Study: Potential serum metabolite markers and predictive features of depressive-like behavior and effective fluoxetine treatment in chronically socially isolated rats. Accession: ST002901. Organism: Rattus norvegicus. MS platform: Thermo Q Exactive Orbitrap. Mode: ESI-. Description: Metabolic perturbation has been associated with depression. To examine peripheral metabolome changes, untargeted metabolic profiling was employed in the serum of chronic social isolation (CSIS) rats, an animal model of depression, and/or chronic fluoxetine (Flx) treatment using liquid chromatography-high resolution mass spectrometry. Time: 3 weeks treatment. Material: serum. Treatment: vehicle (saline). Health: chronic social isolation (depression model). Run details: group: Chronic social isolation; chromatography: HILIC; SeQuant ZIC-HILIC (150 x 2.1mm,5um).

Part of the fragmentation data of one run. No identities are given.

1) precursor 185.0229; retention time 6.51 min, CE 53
- {130.057, 100%}
- {68.918, 97%}
- {177.082, 94%}
- {91.974, 90%}
- {148.049, 83%}
- {95.071, 78%}

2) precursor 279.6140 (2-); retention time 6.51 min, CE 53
- {96.961, 100%}
- {79.958, 40%}
- {279.615, 35%}
- {325.416, 19%}
- {98.744, 18%}
- {91.974, 17%}
- {143.227, 16%}
- {353.133, 16%}
- {269.215, 15%}
- {462.268, 15%}

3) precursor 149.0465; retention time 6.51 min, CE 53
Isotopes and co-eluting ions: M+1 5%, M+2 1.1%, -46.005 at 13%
- {59.014, 100%}
- {91.976, 48%}
- {91.207, 42%}
- {55.583, 41%}
- {54.304, 41%}
- {69.784, 37%}
- {51.673, 36%}
- {51.012, 35%}
- {52.251, 35%}

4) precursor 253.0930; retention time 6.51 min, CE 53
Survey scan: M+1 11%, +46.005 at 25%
- {91.974, 100%}
- {84.596, 95%}
- {123.360, 88%}
- {101.716, 80%}
- {72.970, 70%}

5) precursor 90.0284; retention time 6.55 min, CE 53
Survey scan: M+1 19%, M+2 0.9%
- {90.028, 100%}
- {50.168, 3%}
- {53.096, 3%}
- {62.025, 3%}
- {55.047, 3%}
- {56.189, 2%}

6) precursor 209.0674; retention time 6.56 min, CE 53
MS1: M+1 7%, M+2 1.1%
- {203.577, 100%}
- {79.957, 99%}
- {127.922, 94%}
- {94.339, 87%}
- {109.448, 87%}
- {93.271, 84%}
- {76.756, 80%}
- {68.218, 79%}
- {68.662, 74%}
- {114.995, 69%}

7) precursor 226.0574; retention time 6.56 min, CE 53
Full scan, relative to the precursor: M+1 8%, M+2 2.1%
- {91.973, 100%}
- {91.978, 92%}
- {61.988, 66%}
- {180.998, 49%}

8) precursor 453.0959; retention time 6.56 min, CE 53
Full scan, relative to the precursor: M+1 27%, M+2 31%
- {417.117, 100%}
- {91.976, 92%}
- {319.884, 34%}
- {66.985, 32%}
- {62.025, 29%}

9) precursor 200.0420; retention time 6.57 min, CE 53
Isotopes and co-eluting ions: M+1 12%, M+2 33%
- {91.974, 100%}
- {157.380, 77%}
- {156.966, 76%}
- {77.793, 73%}
- {170.886, 72%}
- {153.532, 71%}
- {57.205, 60%}

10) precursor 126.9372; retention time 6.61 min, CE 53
- {82.947, 100%}
- {81.116, 28%}
- {104.877, 24%}

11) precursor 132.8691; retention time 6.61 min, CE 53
- {132.869, 100%}
- {115.005, 63%}
- {71.014, 42%}
- {91.976, 16%}
- {72.993, 14%}

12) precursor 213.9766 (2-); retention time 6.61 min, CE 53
- {79.958, 100%}
- {117.036, 47%}
- {173.998, 29%}
- {134.020, 26%}
- {63.024, 25%}
- {65.003, 25%}
- {268.038, 24%}
- {107.016, 11%}
- {91.977, 11%}
- {128.474, 8%}

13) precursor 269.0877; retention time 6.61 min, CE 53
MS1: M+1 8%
- {148.193, 100%}
- {158.934, 98%}
- {203.153, 97%}
- {166.908, 86%}
- {60.996, 85%}
- {58.032, 72%}

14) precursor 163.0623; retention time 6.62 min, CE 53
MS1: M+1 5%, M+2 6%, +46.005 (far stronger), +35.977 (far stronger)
- {79.958, 100%}
- {106.030, 71%}
- {80.966, 30%}
- {66.010, 19%}

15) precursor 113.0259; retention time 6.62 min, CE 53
- {68.996, 100%}
- {69.035, 19%}
- {113.026, 9%}
- {91.974, 9%}
- {80.050, 4%}

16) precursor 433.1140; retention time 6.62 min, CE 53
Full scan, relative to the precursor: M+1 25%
- {433.113, 100%}
- {400.934, 44%}
- {168.929, 43%}
- {332.326, 42%}
- {78.059, 38%}
- {110.022, 34%}
- {82.946, 32%}
- {67.962, 29%}

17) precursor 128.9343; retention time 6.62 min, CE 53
- {84.944, 100%}
- {85.030, 52%}
- {106.567, 51%}
- {75.506, 48%}
- {58.717, 48%}
- {54.666, 45%}
- {67.352, 44%}
- {51.913, 44%}
- {53.494, 40%}

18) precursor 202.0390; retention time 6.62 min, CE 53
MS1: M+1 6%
- {91.973, 100%}
- {73.505, 93%}

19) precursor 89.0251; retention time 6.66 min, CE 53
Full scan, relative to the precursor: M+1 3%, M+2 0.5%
- {89.025, 100%}
- {71.014, 3%}
- {87.009, 2%}

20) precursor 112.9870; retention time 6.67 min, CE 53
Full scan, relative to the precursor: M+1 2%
- {68.996, 100%}
- {69.035, 16%}
- {67.019, 3%}

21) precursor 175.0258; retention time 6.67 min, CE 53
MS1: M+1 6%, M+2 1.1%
- {88.013, 100%}
- {87.009, 72%}
- {91.973, 65%}
- {122.227, 48%}

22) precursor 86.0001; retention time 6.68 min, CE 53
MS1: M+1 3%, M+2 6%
- {86.000, 100%}
- {63.459, 17%}

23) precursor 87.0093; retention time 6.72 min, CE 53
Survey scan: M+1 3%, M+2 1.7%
- {87.009, 100%}
- {84.430, 8%}
- {53.148, 7%}
- {73.981, 6%}

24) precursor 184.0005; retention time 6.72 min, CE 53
- {97.989, 100%}
- {140.012, 88%}
- {97.005, 73%}
- {148.088, 52%}
- {67.906, 46%}

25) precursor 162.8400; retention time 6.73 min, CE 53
- {162.841, 100%}
- {101.026, 63%}
- {59.014, 58%}
- {73.030, 42%}
- {55.019, 39%}
- {71.014, 39%}
- {80.025, 28%}
- {112.134, 27%}

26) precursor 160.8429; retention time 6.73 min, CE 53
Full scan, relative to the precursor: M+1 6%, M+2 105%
- {160.844, 100%}
- {130.375, 28%}
- {68.215, 22%}
- {57.002, 21%}
- {56.471, 20%}

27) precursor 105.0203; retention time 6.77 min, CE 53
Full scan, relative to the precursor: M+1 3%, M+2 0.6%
- {105.021, 100%}
- {72.993, 39%}
- {75.009, 35%}
- {59.014, 20%}

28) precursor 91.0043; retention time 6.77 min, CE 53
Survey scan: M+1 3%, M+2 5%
- {57.740, 100%}
- {85.517, 96%}
- {54.252, 90%}
- {80.585, 82%}
- {73.210, 79%}

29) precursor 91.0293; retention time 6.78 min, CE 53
- {91.029, 100%}
- {86.223, 20%}
- {78.169, 20%}
- {84.922, 19%}
- {66.136, 18%}

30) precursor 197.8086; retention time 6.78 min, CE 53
- {162.840, 100%}
- {91.974, 65%}
- {197.810, 29%}
- {160.844, 19%}
- {66.989, 12%}
- {51.969, 12%}

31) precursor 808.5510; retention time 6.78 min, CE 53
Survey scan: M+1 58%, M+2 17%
- {78.959, 100%}
- {808.551, 72%}
- {124.139, 29%}
- {108.899, 28%}

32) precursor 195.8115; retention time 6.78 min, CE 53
- {160.843, 100%}
- {127.558, 15%}
- {126.743, 13%}
- {53.089, 13%}
- {68.236, 12%}
- {66.364, 12%}

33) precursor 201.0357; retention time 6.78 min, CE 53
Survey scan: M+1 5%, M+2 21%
- {115.022, 100%}
- {122.290, 13%}
- {67.971, 12%}
- {74.723, 12%}

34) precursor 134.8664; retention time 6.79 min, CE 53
- {134.867, 100%}
- {89.025, 15%}
- {107.822, 15%}
- {70.126, 15%}
- {109.576, 13%}
- {69.912, 12%}

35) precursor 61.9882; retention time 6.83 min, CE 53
- {61.988, 100%}

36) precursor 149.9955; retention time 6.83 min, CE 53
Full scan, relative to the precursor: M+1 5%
- {106.006, 100%}
- {77.159, 69%}
- {60.510, 60%}
- {58.360, 59%}

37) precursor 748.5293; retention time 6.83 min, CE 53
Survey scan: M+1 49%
- {78.959, 100%}
- {748.527, 58%}
- {91.975, 38%}
- {289.305, 10%}
- {711.184, 9%}
- {555.794, 8%}
- {350.866, 8%}
- {93.860, 7%}
- {75.991, 7%}

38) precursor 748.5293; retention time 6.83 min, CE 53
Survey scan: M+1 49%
- {78.959, 100%}
- {140.014, 10%}
- {90.934, 9%}
- {279.125, 8%}
- {555.038, 8%}

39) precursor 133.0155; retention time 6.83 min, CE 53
- {115.005, 100%}
- {71.014, 90%}
- {133.015, 36%}
- {91.973, 35%}
- {83.968, 27%}

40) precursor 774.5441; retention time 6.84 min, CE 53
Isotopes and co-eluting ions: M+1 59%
- {78.959, 100%}
- {774.545, 79%}
- {91.975, 56%}
- {603.111, 12%}
- {348.781, 12%}
- {538.296, 12%}
- {751.789, 11%}
- {180.102, 10%}

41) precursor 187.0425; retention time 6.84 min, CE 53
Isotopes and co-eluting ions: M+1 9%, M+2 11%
- {115.022, 100%}
- {187.042, 78%}
- {136.176, 18%}
- {118.973, 15%}

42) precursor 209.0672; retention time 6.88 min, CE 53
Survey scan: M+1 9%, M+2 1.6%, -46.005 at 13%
- {108.069, 100%}
- {53.833, 90%}
- {76.581, 89%}
- {75.008, 81%}

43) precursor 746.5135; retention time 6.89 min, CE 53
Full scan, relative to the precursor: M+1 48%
- {78.959, 100%}
- {746.510, 85%}
- {91.972, 31%}
- {91.978, 20%}
- {554.937, 14%}
- {92.999, 14%}

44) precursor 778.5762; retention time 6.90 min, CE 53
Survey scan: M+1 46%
- {78.959, 100%}
- {778.578, 86%}
- {91.973, 21%}
- {501.814, 12%}
- {218.155, 12%}
- {271.166, 12%}
- {91.978, 12%}

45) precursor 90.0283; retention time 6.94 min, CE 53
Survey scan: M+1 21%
- {90.029, 100%}
- {88.012, 3%}
- {72.018, 3%}
- {76.376, 3%}
- {65.265, 3%}
- {87.312, 3%}

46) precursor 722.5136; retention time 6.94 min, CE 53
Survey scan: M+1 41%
- {78.959, 100%}
- {722.513, 70%}
- {91.972, 14%}
- {91.978, 11%}
- {303.232, 9%}
- {99.869, 8%}
- {242.157, 7%}
- {129.051, 7%}
- {398.861, 6%}
- {64.953, 6%}

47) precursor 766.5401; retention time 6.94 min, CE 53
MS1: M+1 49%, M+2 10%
- {78.959, 100%}
- {766.540, 97%}
- {283.264, 20%}
- {566.808, 11%}
- {478.051, 9%}
- {303.230, 9%}
- {62.964, 8%}
- {61.999, 6%}

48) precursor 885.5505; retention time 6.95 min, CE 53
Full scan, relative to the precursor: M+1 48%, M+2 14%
- {78.959, 100%}
- {96.971, 9%}
- {283.264, 7%}
- {284.268, 7%}
- {241.012, 6%}
- {91.977, 6%}
- {152.997, 5%}
- {80.964, 5%}
- {795.694, 2%}
- {188.209, 2%}

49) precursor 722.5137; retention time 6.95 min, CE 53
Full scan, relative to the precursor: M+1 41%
- {78.960, 100%}
- {91.973, 81%}
- {119.140, 25%}
- {256.953, 24%}
- {464.165, 22%}
- {264.298, 20%}
- {98.115, 19%}

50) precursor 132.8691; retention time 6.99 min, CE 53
- {132.869, 100%}
- {71.014, 24%}
- {115.005, 22%}
- {91.975, 15%}
- {75.930, 12%}
- {82.048, 11%}

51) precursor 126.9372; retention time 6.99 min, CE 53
- {91.976, 100%}
- {82.947, 49%}
- {57.269, 20%}

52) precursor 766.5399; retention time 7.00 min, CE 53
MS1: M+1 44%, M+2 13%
- {78.959, 100%}
- {91.976, 71%}
- {283.263, 20%}
- {111.624, 17%}
- {131.728, 17%}
- {74.358, 17%}
- {65.709, 17%}
- {68.208, 16%}

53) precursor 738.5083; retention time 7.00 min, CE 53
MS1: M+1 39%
- {738.510, 100%}
- {78.959, 93%}
- {641.263, 16%}
- {561.920, 16%}
- {331.950, 13%}
- {291.691, 13%}
- {394.122, 13%}
- {324.257, 13%}
- {408.288, 12%}
- {136.880, 12%}

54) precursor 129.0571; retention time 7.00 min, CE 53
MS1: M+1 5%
- {91.972, 100%}
- {91.978, 79%}
- {84.943, 37%}
- {109.120, 35%}
- {105.031, 32%}
- {67.050, 32%}
- {63.916, 29%}

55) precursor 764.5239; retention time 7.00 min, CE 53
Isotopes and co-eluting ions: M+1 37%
- {78.960, 100%}
- {764.515, 87%}
- {91.976, 48%}
- {305.814, 42%}
- {133.926, 39%}
- {657.765, 39%}
- {627.805, 38%}
- {438.490, 37%}
- {94.954, 36%}

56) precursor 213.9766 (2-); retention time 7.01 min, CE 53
- {91.976, 100%}
- {79.958, 71%}
- {97.107, 28%}
- {268.037, 26%}
- {263.386, 24%}
- {132.358, 23%}
- {391.309, 23%}
- {74.641, 23%}
- {109.460, 22%}
- {82.915, 22%}

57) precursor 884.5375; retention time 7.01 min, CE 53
- {78.959, 100%}
- {884.540, 39%}
- {96.970, 9%}
- {281.248, 8%}
- {152.997, 4%}
- {241.014, 4%}
- {618.323, 3%}
- {218.082, 3%}

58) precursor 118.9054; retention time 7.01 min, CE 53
- {72.993, 100%}
- {75.009, 90%}
- {84.884, 55%}
- {115.932, 52%}
- {112.130, 46%}

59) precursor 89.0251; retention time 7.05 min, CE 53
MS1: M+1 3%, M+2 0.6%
- {89.025, 100%}
- {71.014, 3%}
- {87.009, 2%}

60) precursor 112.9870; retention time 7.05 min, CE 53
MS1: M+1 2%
- {68.996, 100%}
- {94.181, 6%}
- {71.931, 6%}
- {78.656, 5%}
- {71.516, 5%}

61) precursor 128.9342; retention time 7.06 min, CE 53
- {99.365, 100%}
- {103.230, 96%}
- {103.253, 91%}
- {116.924, 88%}
- {82.841, 87%}
- {70.443, 85%}
- {85.596, 83%}
- {64.858, 74%}
- {107.650, 74%}
- {52.658, 73%}

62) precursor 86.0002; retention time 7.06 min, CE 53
- {86.000, 100%}
- {51.685, 22%}
- {55.169, 22%}
- {63.841, 22%}
- {60.986, 21%}
- {59.709, 20%}

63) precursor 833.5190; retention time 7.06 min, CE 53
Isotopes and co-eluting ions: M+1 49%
- {78.959, 100%}
- {833.520, 34%}
- {91.972, 17%}
- {255.232, 15%}
- {96.971, 11%}
- {279.233, 10%}
- {642.044, 6%}
- {244.076, 5%}
- {499.487, 5%}

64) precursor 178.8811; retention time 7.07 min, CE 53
- {80.966, 100%}
- {57.976, 38%}
- {56.906, 18%}

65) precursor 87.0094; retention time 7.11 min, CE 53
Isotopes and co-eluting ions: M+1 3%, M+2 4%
- {87.010, 100%}
- {81.282, 15%}
- {80.838, 12%}
- {50.833, 12%}
- {66.438, 12%}
- {54.255, 10%}

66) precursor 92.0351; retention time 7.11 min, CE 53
- {92.035, 100%}
- {61.939, 8%}
- {51.905, 8%}

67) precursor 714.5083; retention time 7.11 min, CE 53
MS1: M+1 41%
- {714.510, 100%}
- {78.959, 99%}
- {91.974, 60%}
- {279.233, 30%}
- {255.233, 19%}
- {484.887, 15%}
- {167.938, 15%}
- {451.670, 15%}
- {455.536, 14%}
- {91.053, 14%}

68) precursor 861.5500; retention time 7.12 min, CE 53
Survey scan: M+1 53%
- {78.959, 100%}
- {861.552, 44%}
- {283.264, 13%}
- {279.233, 10%}
- {96.970, 8%}
- {241.012, 7%}
- {152.997, 4%}
- {701.733, 3%}
- {561.119, 3%}
- {82.893, 3%}

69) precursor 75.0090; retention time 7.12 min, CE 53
- {75.009, 100%}
- {62.436, 17%}

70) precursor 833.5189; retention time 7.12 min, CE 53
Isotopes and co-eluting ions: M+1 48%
- {78.959, 100%}
- {279.232, 7%}
- {241.012, 7%}
- {96.971, 7%}
- {352.350, 6%}
- {91.977, 6%}
- {255.235, 6%}
- {256.238, 6%}
- {435.910, 5%}
- {451.321, 5%}

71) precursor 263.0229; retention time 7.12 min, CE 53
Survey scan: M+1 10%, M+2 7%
- {121.031, 100%}
- {150.034, 41%}
- {93.035, 18%}
- {165.057, 16%}
- {263.023, 13%}
- {91.975, 7%}
- {65.053, 6%}

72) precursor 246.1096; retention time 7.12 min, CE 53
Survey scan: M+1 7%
- {203.105, 100%}
- {131.084, 33%}
- {215.960, 26%}
- {79.989, 24%}
- {76.936, 22%}
- {106.853, 22%}
- {61.967, 19%}

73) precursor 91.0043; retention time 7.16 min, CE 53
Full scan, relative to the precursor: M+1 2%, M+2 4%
- {79.687, 100%}
- {69.661, 90%}
- {56.848, 71%}

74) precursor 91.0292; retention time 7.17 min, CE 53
- {91.029, 100%}
- {52.914, 17%}
- {56.978, 16%}
- {64.011, 16%}

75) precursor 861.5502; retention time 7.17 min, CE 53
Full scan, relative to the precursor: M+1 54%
- {78.959, 100%}
- {283.264, 13%}
- {96.971, 8%}
- {282.325, 6%}
- {779.632, 6%}
- {152.996, 5%}
- {140.832, 5%}
- {97.000, 4%}

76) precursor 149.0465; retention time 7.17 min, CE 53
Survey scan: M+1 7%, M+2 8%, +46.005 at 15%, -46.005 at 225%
- {149.047, 100%}
- {96.330, 42%}
- {138.100, 39%}
- {123.030, 39%}
- {59.771, 39%}
- {68.334, 38%}
- {78.568, 38%}
- {134.642, 38%}
- {64.764, 35%}

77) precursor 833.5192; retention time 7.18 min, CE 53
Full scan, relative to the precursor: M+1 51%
- {78.959, 100%}
- {160.894, 7%}
- {166.179, 7%}
- {90.911, 6%}
- {100.937, 6%}

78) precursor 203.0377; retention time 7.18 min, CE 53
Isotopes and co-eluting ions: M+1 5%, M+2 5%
- {115.022, 100%}
- {203.039, 82%}
- {128.871, 35%}
- {73.021, 34%}
- {92.090, 34%}

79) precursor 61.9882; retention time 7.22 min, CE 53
- {61.988, 100%}

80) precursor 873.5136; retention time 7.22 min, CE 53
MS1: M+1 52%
- {78.959, 100%}
- {873.518, 44%}
- {91.973, 13%}
- {255.233, 10%}
- {96.971, 8%}
- {91.979, 6%}
- {241.013, 5%}
- {152.997, 4%}
- {100.919, 3%}

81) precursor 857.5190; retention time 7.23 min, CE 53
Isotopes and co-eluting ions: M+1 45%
- {78.959, 100%}
- {281.249, 10%}
- {748.463, 7%}
- {158.201, 6%}
- {100.862, 6%}

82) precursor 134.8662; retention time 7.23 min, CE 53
- {134.867, 100%}
- {91.976, 12%}
- {80.011, 12%}
- {89.025, 11%}

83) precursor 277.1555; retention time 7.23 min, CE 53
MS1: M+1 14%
- {277.155, 100%}
- {91.974, 39%}
- {190.941, 34%}
- {113.923, 31%}
- {140.932, 30%}

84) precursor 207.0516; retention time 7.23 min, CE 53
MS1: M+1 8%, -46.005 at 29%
- {87.009, 100%}
- {91.974, 50%}
- {202.023, 48%}
- {65.917, 39%}

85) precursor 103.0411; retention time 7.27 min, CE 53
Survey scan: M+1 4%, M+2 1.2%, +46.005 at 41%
- {59.014, 100%}
- {91.977, 64%}
- {103.041, 43%}
- {73.030, 37%}
- {91.971, 37%}
- {57.034, 35%}

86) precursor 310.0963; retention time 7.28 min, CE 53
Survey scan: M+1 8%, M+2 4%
- {190.057, 100%}
- {110.062, 83%}
- {91.975, 68%}
- {167.894, 47%}
- {50.938, 38%}

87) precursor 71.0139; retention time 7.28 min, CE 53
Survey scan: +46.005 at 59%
- {71.014, 100%}

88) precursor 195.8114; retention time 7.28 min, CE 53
- {160.843, 100%}
- {195.812, 25%}
- {120.699, 20%}
- {130.769, 18%}
- {160.704, 18%}
- {61.278, 18%}
- {55.230, 16%}
- {55.505, 15%}

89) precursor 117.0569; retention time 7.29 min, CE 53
- {99.927, 100%}
- {117.057, 49%}
- {73.030, 44%}
- {60.048, 29%}
- {88.920, 28%}
- {62.922, 22%}

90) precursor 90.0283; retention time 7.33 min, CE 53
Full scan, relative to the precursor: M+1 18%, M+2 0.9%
- {90.028, 100%}
- {63.685, 3%}
- {83.552, 3%}
- {88.519, 3%}
- {87.591, 3%}
- {50.695, 2%}
- {60.485, 2%}
- {55.668, 2%}
- {53.188, 2%}

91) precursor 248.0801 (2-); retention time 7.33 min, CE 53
- {79.958, 100%}
- {184.003, 59%}
- {248.081, 59%}
- {287.039, 23%}
- {91.977, 17%}
- {56.497, 13%}
- {363.226, 13%}
- {257.826, 13%}
- {192.787, 13%}
- {199.338, 13%}

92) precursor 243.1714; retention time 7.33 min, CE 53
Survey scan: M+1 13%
- {243.172, 100%}
- {91.975, 57%}
- {130.088, 27%}
- {125.159, 21%}
- {199.257, 21%}
- {79.979, 18%}
- {56.999, 17%}

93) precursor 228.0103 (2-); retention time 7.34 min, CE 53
- {79.958, 100%}
- {91.974, 19%}
- {421.757, 16%}
- {188.032, 15%}
- {409.512, 15%}
- {165.561, 15%}
- {170.627, 14%}
- {221.222, 14%}
- {119.052, 14%}
- {125.442, 12%}

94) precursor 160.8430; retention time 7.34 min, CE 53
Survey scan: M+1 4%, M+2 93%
- {160.843, 100%}
- {88.013, 38%}
- {97.869, 35%}
- {102.865, 35%}
- {77.086, 34%}
- {57.068, 33%}

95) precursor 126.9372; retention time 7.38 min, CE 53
- {82.947, 100%}
- {95.761, 26%}
- {97.950, 24%}
- {102.554, 24%}
- {50.452, 22%}
- {53.099, 21%}
- {52.240, 20%}

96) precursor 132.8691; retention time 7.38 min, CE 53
- {132.869, 100%}
- {71.014, 32%}
- {115.005, 23%}
- {92.022, 14%}
- {94.931, 12%}

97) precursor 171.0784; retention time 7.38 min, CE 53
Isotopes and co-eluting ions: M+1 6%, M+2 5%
- {58.030, 100%}
- {69.035, 25%}
- {110.063, 23%}
- {127.089, 18%}

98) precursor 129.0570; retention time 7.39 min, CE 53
- {84.944, 100%}
- {86.877, 35%}
- {103.946, 31%}
- {69.066, 30%}

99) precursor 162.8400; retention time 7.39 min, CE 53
- {162.840, 100%}
- {91.974, 23%}
- {159.319, 18%}

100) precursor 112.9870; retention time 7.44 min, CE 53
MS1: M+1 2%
- {68.996, 100%}
- {112.987, 6%}
- {69.035, 4%}
- {50.922, 3%}
- {76.964, 3%}
